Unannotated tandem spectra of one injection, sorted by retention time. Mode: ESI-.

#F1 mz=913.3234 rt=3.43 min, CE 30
# mz,Relative intensity (%)
793.2709,53.6
853.2729,55.6
853.3070,100.0

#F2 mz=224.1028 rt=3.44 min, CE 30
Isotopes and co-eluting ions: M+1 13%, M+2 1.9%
# mz,Relative intensity (%)
61.9906,100.0

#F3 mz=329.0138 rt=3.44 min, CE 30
# mz,Relative intensity (%)
143.0142,100.0
151.0328,17.1
187.0184,38.1

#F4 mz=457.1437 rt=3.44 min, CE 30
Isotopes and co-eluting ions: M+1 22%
# mz,Relative intensity (%)
72.9934,4.6
119.0340,7.6
124.0393,7.8
126.0534,2.1
156.0668,100.0
189.0648,2.5
217.0089,2.2

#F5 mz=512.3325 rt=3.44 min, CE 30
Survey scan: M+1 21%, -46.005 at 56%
# mz,Relative intensity (%)
78.9609,100.0

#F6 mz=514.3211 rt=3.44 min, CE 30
# mz,Relative intensity (%)
169.0965,3.3
186.1314,3.4
470.2940,100.0

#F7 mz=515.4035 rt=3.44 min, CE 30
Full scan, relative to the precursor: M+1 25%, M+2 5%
# mz,Relative intensity (%)
59.0154,7.7
114.0557,6.0
157.1336,5.6
159.1138,19.1
201.1222,27.0
396.3145,17.8
441.3727,100.0
470.2992,21.9
471.3100,25.5

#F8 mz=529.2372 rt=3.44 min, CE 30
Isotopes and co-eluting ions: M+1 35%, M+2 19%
# mz,Relative intensity (%)
162.0949,100.0
441.3517,41.3
455.3629,21.0

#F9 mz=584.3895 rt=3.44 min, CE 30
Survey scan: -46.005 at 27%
# mz,Relative intensity (%)
510.3508,100.0
548.3058,7.5

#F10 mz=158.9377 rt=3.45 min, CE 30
# mz,Relative intensity (%)
59.0133,100.0
97.0285,4.2
99.9251,20.2
116.9320,10.3
123.9043,9.4

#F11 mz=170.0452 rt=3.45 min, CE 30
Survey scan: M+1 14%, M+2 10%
# mz,Relative intensity (%)
59.0143,100.0
134.0469,37.7

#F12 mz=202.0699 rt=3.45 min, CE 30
# mz,Relative intensity (%)
59.0140,100.0
60.0172,7.5
61.9885,5.3
158.0406,2.6

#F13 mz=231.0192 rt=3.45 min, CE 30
# mz,Relative intensity (%)
61.9907,100.0
89.0252,30.0
96.9580,93.8

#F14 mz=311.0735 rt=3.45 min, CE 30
# mz,Relative intensity (%)
57.9786,13.2
59.0154,13.3
61.9907,13.6
67.0295,21.3
78.0378,30.6
108.0493,9.0
125.0911,19.4
192.0228,12.0
208.0511,100.0
232.9287,79.3

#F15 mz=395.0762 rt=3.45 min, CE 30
# mz,Relative intensity (%)
59.0158,4.4
74.9902,11.7
96.0437,2.1
112.0333,3.0
136.0364,2.5
145.0157,7.3
151.0274,11.3
172.0010,6.0
172.0389,4.7
199.0526,11.5
216.0327,100.0
236.9907,2.2
243.0432,22.1
243.0568,3.3
274.9410,20.0
292.9451,4.9
316.9401,3.2
334.9590,9.1

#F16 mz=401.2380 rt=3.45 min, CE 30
# mz,Relative intensity (%)
59.0138,5.4
159.0223,26.7
248.9722,55.7
248.9847,33.4
258.9742,34.1
298.9991,18.3
314.0066,100.0
340.9890,26.0
357.2165,40.0
357.2430,13.3

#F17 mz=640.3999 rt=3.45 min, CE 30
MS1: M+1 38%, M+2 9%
# mz,Relative intensity (%)
299.2001,6.8
640.4020,100.0

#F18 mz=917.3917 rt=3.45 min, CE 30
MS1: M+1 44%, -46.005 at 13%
# mz,Relative intensity (%)
151.0328,15.8
216.0347,56.5
243.0395,100.0
857.2983,25.0

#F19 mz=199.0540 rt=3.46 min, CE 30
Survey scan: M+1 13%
# mz,Relative intensity (%)
116.9259,100.0

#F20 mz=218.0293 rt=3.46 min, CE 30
# mz,Relative intensity (%)
59.0142,100.0
60.0180,32.5
78.0343,7.4
113.9957,17.9
122.0237,9.3
157.9812,10.5
157.9865,10.5

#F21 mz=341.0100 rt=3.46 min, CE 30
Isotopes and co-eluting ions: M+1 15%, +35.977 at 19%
# mz,Relative intensity (%)
59.0181,14.2
159.0116,23.3
182.9967,100.0
253.9749,58.9
313.9971,65.5

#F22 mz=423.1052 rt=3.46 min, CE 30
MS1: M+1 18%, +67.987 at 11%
# mz,Relative intensity (%)
74.9900,2.7
96.0420,4.6
110.0260,4.9
138.0611,7.3
172.0048,16.3
199.0524,16.4
216.0291,34.2
216.0383,28.5
243.0446,100.0
243.0671,2.4

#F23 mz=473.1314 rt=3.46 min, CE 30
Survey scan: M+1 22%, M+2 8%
# mz,Relative intensity (%)
59.0148,3.3
170.0425,22.3
202.0691,18.2
216.0238,50.3
229.0815,97.1
243.0447,100.0

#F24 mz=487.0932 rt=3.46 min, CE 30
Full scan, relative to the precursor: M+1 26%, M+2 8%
# mz,Relative intensity (%)
199.0567,34.1
201.0175,9.2
201.0264,5.3
203.0178,13.2
216.0334,43.7
243.0426,100.0
345.0094,13.8

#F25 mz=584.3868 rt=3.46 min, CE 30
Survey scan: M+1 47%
# mz,Relative intensity (%)
510.3504,100.0

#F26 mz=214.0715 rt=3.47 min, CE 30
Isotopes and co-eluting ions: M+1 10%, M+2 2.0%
# mz,Relative intensity (%)
41.9998,2.4
61.9894,100.0
108.0213,44.3
151.0268,97.5

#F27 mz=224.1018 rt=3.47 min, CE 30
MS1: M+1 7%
# mz,Relative intensity (%)
52.0201,27.3
61.9889,100.0

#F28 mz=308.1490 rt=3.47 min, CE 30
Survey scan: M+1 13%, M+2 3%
# mz,Relative intensity (%)
43.0186,7.9
57.0355,100.0
122.0539,17.7
122.0630,35.5
166.0510,10.3

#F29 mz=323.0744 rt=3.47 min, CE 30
# mz,Relative intensity (%)
59.0132,40.6
158.9603,100.0

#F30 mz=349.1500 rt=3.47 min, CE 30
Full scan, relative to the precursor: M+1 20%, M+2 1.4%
# mz,Relative intensity (%)
40.0196,4.0
41.9990,15.7
52.0201,12.0
61.9890,5.5
127.0861,35.2
128.0712,19.6
171.0785,97.4
180.1086,11.2
224.1025,100.0
248.9636,4.4
248.9842,9.9

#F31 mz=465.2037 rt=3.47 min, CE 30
# mz,Relative intensity (%)
42.0002,30.2
251.1104,24.7
258.0794,100.0
348.1509,29.0
385.2442,91.7
429.2686,64.5

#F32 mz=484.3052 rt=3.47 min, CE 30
# mz,Relative intensity (%)
59.0154,17.2
130.0894,12.7
140.0069,66.1
225.1610,33.5
319.9871,100.0
423.2497,69.0

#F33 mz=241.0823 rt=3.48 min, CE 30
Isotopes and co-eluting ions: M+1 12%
# mz,Relative intensity (%)
59.0132,14.5
59.0167,10.8
61.9874,14.8
71.0141,100.0
82.0303,12.8
83.0504,17.1
87.0112,35.1
97.0312,9.3
98.0256,4.7
108.0471,24.4
110.0628,69.0
126.0645,10.6
134.0655,10.9
152.0712,40.6
214.0755,13.8

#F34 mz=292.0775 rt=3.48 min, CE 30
# mz,Relative intensity (%)
61.9880,52.3
108.0468,40.6
126.0561,79.0
170.0562,56.1
202.0712,100.0
229.0713,23.7

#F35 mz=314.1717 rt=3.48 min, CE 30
# mz,Relative intensity (%)
61.9900,69.0
130.0935,100.0
228.1716,35.3

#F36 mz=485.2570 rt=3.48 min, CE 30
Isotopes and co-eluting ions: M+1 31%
# mz,Relative intensity (%)
110.0255,4.3
130.0874,3.5
187.1134,7.0
201.0195,4.4
201.0340,5.8
214.0663,1.5
216.0284,6.0
241.0814,1.6
257.1938,4.9
300.1441,6.2
300.1611,8.9
485.2631,100.0

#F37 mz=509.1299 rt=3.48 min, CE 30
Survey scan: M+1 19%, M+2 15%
# mz,Relative intensity (%)
70.0306,29.7
120.0128,24.3
148.0070,100.0

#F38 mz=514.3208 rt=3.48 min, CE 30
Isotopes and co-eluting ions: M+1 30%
# mz,Relative intensity (%)
130.0843,3.3
186.1253,5.9
426.2961,4.8
470.2428,3.5
470.2964,100.0
514.3212,10.6

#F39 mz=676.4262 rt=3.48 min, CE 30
# mz,Relative intensity (%)
415.1454,31.3
470.2925,100.0
539.3359,23.8
598.3969,62.6

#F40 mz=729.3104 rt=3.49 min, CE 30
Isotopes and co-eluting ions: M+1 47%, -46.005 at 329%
# mz,Relative intensity (%)
397.1330,36.8
653.4006,17.2
669.2811,69.6
669.3048,100.0

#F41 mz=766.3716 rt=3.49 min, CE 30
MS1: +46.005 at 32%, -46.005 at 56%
# mz,Relative intensity (%)
722.3226,13.5
722.3810,27.1
766.3789,100.0

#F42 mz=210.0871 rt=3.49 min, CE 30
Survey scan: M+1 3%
# mz,Relative intensity (%)
61.9908,100.0

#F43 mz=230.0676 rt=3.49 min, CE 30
# mz,Relative intensity (%)
61.9890,83.8
109.0461,100.0

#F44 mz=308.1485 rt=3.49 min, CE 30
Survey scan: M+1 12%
# mz,Relative intensity (%)
41.9961,34.3
57.0357,100.0
61.9901,20.8

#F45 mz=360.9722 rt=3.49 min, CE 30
# mz,Relative intensity (%)
59.0147,32.3
203.0258,100.0
217.0037,82.7
218.9973,20.8

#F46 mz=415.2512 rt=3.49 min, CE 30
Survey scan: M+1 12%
# mz,Relative intensity (%)
61.9907,10.5
87.0541,15.6
113.0224,3.6
116.0667,10.8
314.9652,11.9
371.2396,100.0

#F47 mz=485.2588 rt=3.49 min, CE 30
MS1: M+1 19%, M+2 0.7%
# mz,Relative intensity (%)
59.0151,1.2
110.0220,4.8
130.0874,5.8
184.1042,0.7
187.1019,0.7
201.0119,1.5
201.0249,8.0
243.1327,5.0
300.1496,8.4
343.0279,1.5
424.9996,2.2
467.2482,8.7
485.2554,100.0

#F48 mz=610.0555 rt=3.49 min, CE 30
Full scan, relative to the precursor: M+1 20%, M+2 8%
# mz,Relative intensity (%)
256.9723,10.0
258.9549,4.5
289.0038,18.9
300.9704,64.0
428.0189,57.6
458.0269,93.8
460.0387,20.9
472.0064,52.9
486.0271,24.5
501.9942,45.2
502.0234,85.8
503.0140,9.4
504.0324,100.0
534.0229,4.8
534.0507,25.7
535.0154,20.9
546.0112,17.9
548.0116,3.3
550.0236,16.3
550.0522,26.1
578.0248,3.3
578.0424,23.4

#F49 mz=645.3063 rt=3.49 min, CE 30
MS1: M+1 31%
# mz,Relative intensity (%)
113.0254,16.0
247.1667,31.6
397.1242,100.0

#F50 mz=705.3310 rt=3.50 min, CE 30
# mz,Relative intensity (%)
125.0228,5.4
161.0471,16.4
179.0452,4.3
179.0602,4.3
247.1700,36.9
287.0735,11.0
397.1352,100.0
415.1436,36.3
415.1611,16.5
645.3101,20.6
645.3742,12.3

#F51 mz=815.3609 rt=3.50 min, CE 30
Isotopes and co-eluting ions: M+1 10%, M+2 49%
# mz,Relative intensity (%)
141.0155,21.9
397.1340,6.3
695.3153,100.0
755.3118,30.4

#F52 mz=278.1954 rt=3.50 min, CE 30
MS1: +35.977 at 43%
# mz,Relative intensity (%)
61.9883,100.0
98.0267,31.4
215.0654,18.6

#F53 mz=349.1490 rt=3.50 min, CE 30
# mz,Relative intensity (%)
40.0193,7.3
41.9994,12.0
52.0225,2.5
59.0143,3.6
127.0871,46.6
128.0721,21.0
171.0778,100.0
180.1228,7.8
224.1035,93.7
248.9745,20.1

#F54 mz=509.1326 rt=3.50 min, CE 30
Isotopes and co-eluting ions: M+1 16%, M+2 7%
# mz,Relative intensity (%)
148.0079,100.0
405.2050,40.1

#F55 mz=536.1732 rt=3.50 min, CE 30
# mz,Relative intensity (%)
124.0449,77.0
161.0283,65.8
372.0963,100.0

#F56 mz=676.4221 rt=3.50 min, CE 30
# mz,Relative intensity (%)
72.9990,21.8
143.0361,18.3
323.0887,36.7
347.2719,28.6
365.2726,19.5
397.1454,61.1
584.3735,37.1
598.3961,100.0
602.3911,37.6

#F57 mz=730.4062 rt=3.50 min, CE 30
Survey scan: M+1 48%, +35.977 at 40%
# mz,Relative intensity (%)
700.4246,27.8
730.4095,100.0

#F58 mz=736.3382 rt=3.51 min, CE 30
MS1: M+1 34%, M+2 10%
# mz,Relative intensity (%)
61.9883,100.0
275.1991,5.3
397.1354,9.6
398.1528,2.8
399.1559,2.8
416.1520,7.5
673.3552,2.4
676.3295,12.0
676.3531,10.2
676.3799,2.4

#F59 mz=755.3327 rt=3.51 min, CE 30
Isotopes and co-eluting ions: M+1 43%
# mz,Relative intensity (%)
397.1294,3.2
693.1144,2.8
695.3070,100.0
695.4512,2.9

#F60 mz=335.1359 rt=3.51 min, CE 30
# mz,Relative intensity (%)
40.0201,5.4
41.9992,20.9
114.0530,21.8
132.0463,7.4
139.0539,10.1
157.0615,100.0
166.1090,2.8
210.0869,82.7
218.9943,6.4
256.9521,13.8
274.9362,21.4

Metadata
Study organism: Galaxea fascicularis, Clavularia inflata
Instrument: ABI Sciex 6600 TripleTOF
Run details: material: whole coral holobiont; treatment: heat stress (33 °C); time: 72 h; method: HILIC, negative mode; chromatography: HILIC; ACQUITY UPLC BEH Amide (100 x 2.1mm,1.7um)
Data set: Lineage-Specific Thermal Tolerance Mechanisms in Stony and Soft Corals: Insights from Photophysiology and Metabolomics
Repository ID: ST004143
